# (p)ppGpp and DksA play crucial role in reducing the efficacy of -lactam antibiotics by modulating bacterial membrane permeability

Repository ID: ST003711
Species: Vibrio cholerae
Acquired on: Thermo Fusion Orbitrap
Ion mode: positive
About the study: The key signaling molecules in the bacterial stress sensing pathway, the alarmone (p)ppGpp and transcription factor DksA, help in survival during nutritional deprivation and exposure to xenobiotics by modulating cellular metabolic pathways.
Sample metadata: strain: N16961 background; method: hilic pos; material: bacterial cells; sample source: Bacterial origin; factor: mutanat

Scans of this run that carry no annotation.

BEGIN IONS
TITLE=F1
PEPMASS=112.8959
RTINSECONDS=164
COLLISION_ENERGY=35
112.8961 100
57.0613 41
65.9723 36
END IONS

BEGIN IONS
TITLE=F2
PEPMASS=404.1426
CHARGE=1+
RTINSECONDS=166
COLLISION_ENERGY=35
136.0624 100
268.1050 39
END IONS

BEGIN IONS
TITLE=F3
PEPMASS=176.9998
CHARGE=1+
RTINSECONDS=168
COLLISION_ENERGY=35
136.0622 100
60.0596 80
119.0430 77
65.0916 76
175.1569 67
END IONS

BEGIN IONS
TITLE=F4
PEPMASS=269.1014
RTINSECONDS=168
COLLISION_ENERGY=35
136.0624 100
137.0655 74
137.0592 24
END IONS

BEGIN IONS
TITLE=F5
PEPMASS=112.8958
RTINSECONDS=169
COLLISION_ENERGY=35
112.8960 100
69.0337 38
107.9647 36
77.8969 34
END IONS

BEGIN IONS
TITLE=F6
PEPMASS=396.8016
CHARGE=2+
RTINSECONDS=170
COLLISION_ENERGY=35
112.8962 100
114.0918 93
396.8028 53
114.8932 45
387.7973 35
388.2999 21
617.2040 16
209.1656 15
647.8804 13
145.8698 13
END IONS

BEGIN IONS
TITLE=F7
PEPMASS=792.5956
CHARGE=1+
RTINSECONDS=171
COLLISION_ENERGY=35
792.5984 100
114.0917 84
209.1653 47
228.1603 46
260.7612 37
322.2504 37
435.3329 36
470.0721 21
72.9397 21
138.1144 21
END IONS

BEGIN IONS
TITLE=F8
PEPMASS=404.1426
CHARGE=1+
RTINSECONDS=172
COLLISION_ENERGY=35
136.0624 100
268.1050 29
112.8962 16
127.9837 9
173.9944 9
277.7935 9
166.0371 8
120.0056 8
END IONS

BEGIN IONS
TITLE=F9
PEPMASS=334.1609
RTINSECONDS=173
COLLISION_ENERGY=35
59.0608 100
112.8962 13
END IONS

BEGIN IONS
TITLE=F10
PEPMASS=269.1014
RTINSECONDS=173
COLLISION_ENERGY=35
136.0623 100
137.0655 72
137.0593 26
END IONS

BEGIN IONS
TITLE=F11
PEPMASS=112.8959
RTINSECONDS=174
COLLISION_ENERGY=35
112.8962 100
109.8554 43
89.0991 39
END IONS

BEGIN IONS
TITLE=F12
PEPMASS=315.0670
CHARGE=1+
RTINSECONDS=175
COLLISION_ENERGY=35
315.0684 100
173.5344 21
107.2000 9
99.0132 9
156.4902 9
54.8315 9
205.3012 9
87.1866 8
80.4070 8
73.3699 8
END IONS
